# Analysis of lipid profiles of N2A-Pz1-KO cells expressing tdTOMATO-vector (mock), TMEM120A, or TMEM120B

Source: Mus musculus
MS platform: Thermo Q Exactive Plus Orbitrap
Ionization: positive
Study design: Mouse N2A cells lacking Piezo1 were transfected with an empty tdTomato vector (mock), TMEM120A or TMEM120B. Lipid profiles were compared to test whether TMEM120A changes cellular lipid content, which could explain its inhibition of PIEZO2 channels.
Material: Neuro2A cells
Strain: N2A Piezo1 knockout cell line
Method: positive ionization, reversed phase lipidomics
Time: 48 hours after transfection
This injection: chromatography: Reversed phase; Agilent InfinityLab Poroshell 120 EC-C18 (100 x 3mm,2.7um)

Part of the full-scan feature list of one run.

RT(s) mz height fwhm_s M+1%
847 566.550 2.6e6 13 40
847 1451.062 1.7e6 9 68
847 770.569 1.6e7 13 47
847 811.667 7.7e6 13 -
847 849.676 2.8e6 15 43
847 736.542 2.6e6 13 -
847 778.574 2.5e6 13 55
847 1342.926 1.7e6 10 86
848 1534.174 2.5e6 8 83
849 960.288 2.5e7 11 33
849 977.314 1.4e7 12 38
849 558.509 1.3e7 11 33
849 1602.239 5.0e6 11 101
849 817.640 3.3e6 13 13
849 792.627 2.1e6 12 14
850 814.631 1.1e8 14 53
850 730.574 1.0e7 16 47
850 754.574 9.7e6 13 48
850 760.621 9.2e6 14 52
850 523.472 2.4e6 11 36
850 822.636 2.3e6 12 -
851 746.570 5.6e7 13 45
851 812.671 3.9e6 14 34
851 709.514 2.2e6 14 28
851 982.270 2.1e6 13 41
851 773.651 1.8e6 13 -
851 796.584 8.3e6 13 48
851 780.590 2.5e6 14 -
852 799.667 2.6e6 15 55
853 1537.232 3.3e6 9 58
854 781.593 1.7e6 12 -
855 584.524 1.8e7 11 38
855 802.631 7.6e6 13 54
855 798.636 6.3e6 14 52
855 786.636 2.0e6 13 56
855 771.607 2.0e6 14 -
855 549.488 1.7e6 11 36
855 748.621 1.2e8 13 45
856 874.652 4.9e6 18 -
857 772.585 1.1e7 14 48
857 840.647 6.8e6 14 59
857 1562.245 4.4e6 10 85
857 770.603 3.9e6 14 -
857 1060.281 3.4e6 11 36
857 1588.260 1.7e6 10 105
858 706.575 2.0e6 12 46
858 828.646 2.6e6 14 58
858 875.656 2.5e6 21 -
858 1077.308 1.9e6 11 37
859 610.540 1.1e7 14 43
859 1522.249 3.2e6 10 95
860 774.636 2.0e8 14 49
860 756.590 4.7e6 14 52
861 787.668 2.2e7 14 50
861 1548.266 2.9e6 11 109
863 732.590 2.5e7 13 46
863 791.635 6.3e6 13 26
863 850.688 2.3e6 12 52
863 800.652 1.8e7 14 51
863 605.584 9.5e6 12 39
863 798.601 2.5e6 13 -
863 784.665 1.8e6 13 60
864 813.683 4.0e7 15 54
864 660.556 3.9e6 13 45
864 1590.275 2.1e6 9 96
865 810.681 1.8e6 13 49
865 782.605 1.7e6 13 -
867 646.598 5.2e6 16 42
867 816.647 7.4e7 14 50
867 636.556 4.5e6 15 47
867 762.637 2.1e6 13 48
868 842.662 2.7e7 14 -
868 758.606 5.4e6 14 54
868 594.582 3.7e6 11 38
868 775.604 2.2e6 15 -
868 528.507 2.0e6 11 19
869 788.652 3.2e6 14 55
871 843.666 1.5e7 14 -
871 527.503 5.1e6 11 -
871 774.601 4.9e6 14 -
871 800.616 2.8e6 13 54
871 586.540 3.6e7 11 40
871 551.503 5.6e6 12 38
871 801.684 4.9e6 14 43
871 313.273 4.5e6 14 21
871 591.495 2.4e6 11 42
871 509.493 2.2e6 11 40
871 672.613 2.2e6 14 49
872 544.530 3.8e6 11 -
872 620.597 3.1e6 11 48
872 640.587 2.2e6 8 46
873 617.511 3.7e6 11 50
874 612.556 5.9e7 11 41
875 577.519 5.0e6 11 41
875 646.613 4.3e6 11 43
875 868.678 3.2e6 15 64
875 553.519 2.2e6 14 44
875 830.662 1.9e6 13 48
876 339.289 2.4e6 14 27
877 638.571 3.5e7 12 41
877 776.652 2.4e7 13 48
877 570.545 3.4e6 12 37
877 643.527 2.2e6 11 38
878 662.571 2.0e7 11 46
879 802.668 3.3e7 14 54
879 812.697 5.1e6 11 40
879 508.545 2.2e6 11 38
880 815.699 3.5e7 14 52
880 760.621 9.9e6 12 48
882 828.683 4.3e6 14 57
882 819.666 4.0e6 14 -
882 688.587 1.9e6 11 43
883 537.572 8.1e6 11 39
883 638.692 2.2e6 11 -
883 786.637 2.1e6 13 48
883 626.571 1.8e6 12 44
884 576.535 2.1e6 12 -
884 624.676 2.0e6 11 52
884 548.504 2.5e7 12 39
884 622.613 6.3e6 11 46
884 674.629 6.1e6 16 49
885 844.678 3.4e7 14 55
885 802.633 2.5e6 13 53
885 679.584 1.8e6 16 57
889 614.571 2.8e7 11 43
889 870.694 1.8e7 15 56
889 648.628 1.6e7 11 45
889 664.587 1.2e7 13 47
889 537.524 7.1e6 11 40
889 579.534 3.8e6 11 42
889 630.618 2.1e6 12 46
889 600.592 1.7e6 11 39
889 555.534 1.9e7 11 38
889 690.603 1.7e6 12 -
890 572.561 1.5e7 11 39
890 852.647 2.4e6 14 52
890 341.305 2.3e6 15 21
891 640.587 4.1e7 11 43
891 581.550 8.0e6 12 44
891 605.550 3.1e6 11 44
891 1419.005 2.2e6 18 86
891 529.461 2.0e6 14 48
892 563.539 2.4e6 12 43
892 645.542 2.0e6 11 45
892 858.694 1.7e6 15 60
893 997.625 4.8e6 12 56
893 636.629 1.7e6 12 39
893 598.576 1.4e7 11 40
894 804.684 8.9e6 16 -
895 536.576 5.0e6 11 39
895 896.710 1.8e6 17 61
896 666.603 1.4e7 12 48
896 1445.021 1.9e6 17 93
897 830.699 1.1e7 15 55
897 805.687 4.7e6 16 -
897 788.652 2.7e6 14 -
898 666.723 1.3e7 12 49
898 624.592 3.2e6 12 43
898 565.603 3.9e7 11 41
898 652.707 9.9e6 12 46
900 872.709 3.7e7 14 55
900 650.644 1.7e7 12 46
900 846.694 1.4e7 14 53
900 856.715 1.8e6 13 -
901 632.633 2.4e6 12 46
901 830.664 2.3e6 12 52
903 630.603 3.9e6 11 42
904 604.529 5.8e6 11 37
904 1447.035 2.4e6 18 76
905 583.566 1.8e7 11 41
905 642.603 9.1e6 11 44
905 668.618 8.6e6 12 48
905 898.725 7.8e6 16 57
905 565.555 6.5e6 12 39
907 600.592 1.5e7 11 41
907 609.581 4.5e6 12 42
909 626.608 8.3e6 11 42
909 694.634 3.5e6 11 44
909 579.618 3.0e6 11 44
911 832.715 3.8e6 16 56
912 858.731 2.8e6 14 58
914 647.458 8.7e6 11 49
914 874.721 6.4e6 28 54
916 900.741 1.2e7 16 59
916 754.649 4.0e6 11 55
918 658.634 6.2e6 10 43
918 670.634 5.6e6 11 45
918 369.351 3.6e6 29 28
918 926.757 3.5e6 15 58
920 696.650 7.6e6 11 48
920 611.597 5.4e6 11 42
921 628.624 5.5e6 11 44
921 722.665 2.4e6 12 50
921 637.613 1.9e6 12 42
921 593.587 1.8e6 12 44
924 654.639 3.8e6 11 43
931 928.772 4.8e6 18 -
934 698.665 8.9e6 11 49
934 929.776 2.8e6 18 36
934 686.665 2.4e6 11 46
